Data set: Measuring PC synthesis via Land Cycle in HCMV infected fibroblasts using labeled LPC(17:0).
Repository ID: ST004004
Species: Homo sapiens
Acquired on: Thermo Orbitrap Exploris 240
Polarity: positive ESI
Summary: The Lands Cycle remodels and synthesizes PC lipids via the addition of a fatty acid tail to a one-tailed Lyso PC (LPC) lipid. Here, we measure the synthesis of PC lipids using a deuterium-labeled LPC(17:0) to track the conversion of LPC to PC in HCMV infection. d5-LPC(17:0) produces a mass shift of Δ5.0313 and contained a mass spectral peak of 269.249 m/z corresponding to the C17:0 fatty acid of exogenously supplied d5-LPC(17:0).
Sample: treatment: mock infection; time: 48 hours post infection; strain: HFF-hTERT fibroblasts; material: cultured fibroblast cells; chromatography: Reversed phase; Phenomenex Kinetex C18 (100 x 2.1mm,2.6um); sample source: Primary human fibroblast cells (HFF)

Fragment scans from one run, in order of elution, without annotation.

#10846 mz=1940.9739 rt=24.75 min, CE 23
172.3805  73 / 189.4649  80 / 417.2649  100 / 603.1965  88 / 899.7178  80 / 1030.3523  74 /
1777.5273  76

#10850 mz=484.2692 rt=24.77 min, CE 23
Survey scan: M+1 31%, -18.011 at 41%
91.1109  25 / 106.8617  33 / 228.9640  34 / 294.9313  27 / 334.8156  31 / 484.2746  100

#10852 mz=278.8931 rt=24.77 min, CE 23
112.0336  82 / 129.9580  77 / 154.1749  100 / 170.9184  78

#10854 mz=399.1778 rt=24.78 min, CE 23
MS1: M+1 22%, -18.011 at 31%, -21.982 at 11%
98.0686  2 / 168.1341  2 / 202.0894  4 / 289.2282  2 / 386.9796  2 / 399.1776  100

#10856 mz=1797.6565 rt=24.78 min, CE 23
223.1657  20 / 228.9698  100 / 238.0949  21 / 241.4753  23 / 243.8970  20 / 260.0261  19 /
298.1784  22 / 307.7858  22 / 347.3553  21 / 483.0503  19 / 1149.5310  26

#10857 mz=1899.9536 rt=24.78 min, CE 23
187.3268  74 / 197.7759  70 / 223.7347  69 / 228.9650  100 / 244.8275  71 / 245.3876  70 /
250.8857  84 / 267.0396  72 / 432.0861  83 / 651.6106  80 / 676.4856  74 / 1179.5863  91 /
1478.2009  91 / 1810.2789  77

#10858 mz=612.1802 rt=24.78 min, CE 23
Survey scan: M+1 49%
288.0604  37 / 316.9232  43 / 324.2265  36 / 356.0707  62 / 357.0693  66 / 358.0685  100 /
422.5189  44 / 473.1191  39

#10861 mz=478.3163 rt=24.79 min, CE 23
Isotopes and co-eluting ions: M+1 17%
53.0097  52 / 109.9291  42 / 125.0957  46 / 202.0894  100 / 337.9823  45 / 351.0022  40 /
360.7550  48 / 366.1470  47 / 410.4403  46

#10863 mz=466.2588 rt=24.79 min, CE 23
72.0239  60 / 141.1465  65 / 228.9648  100 / 240.1240  55 / 274.1393  58

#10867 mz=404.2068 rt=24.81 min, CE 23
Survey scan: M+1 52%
58.6652  85 / 94.4441  88 / 121.2486  100 / 372.3739  100

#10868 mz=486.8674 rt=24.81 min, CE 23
147.8111  53 / 179.8857  55 / 202.0895  100 / 228.9697  87 / 310.2399  56 / 368.2630  50

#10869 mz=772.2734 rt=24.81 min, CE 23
80.9479  100 / 115.9132  74 / 125.9723  70 / 149.9274  76 / 219.9924  81 / 228.9655  93 /
272.2085  70 / 295.1049  77 / 384.9773  72 / 456.7883  75
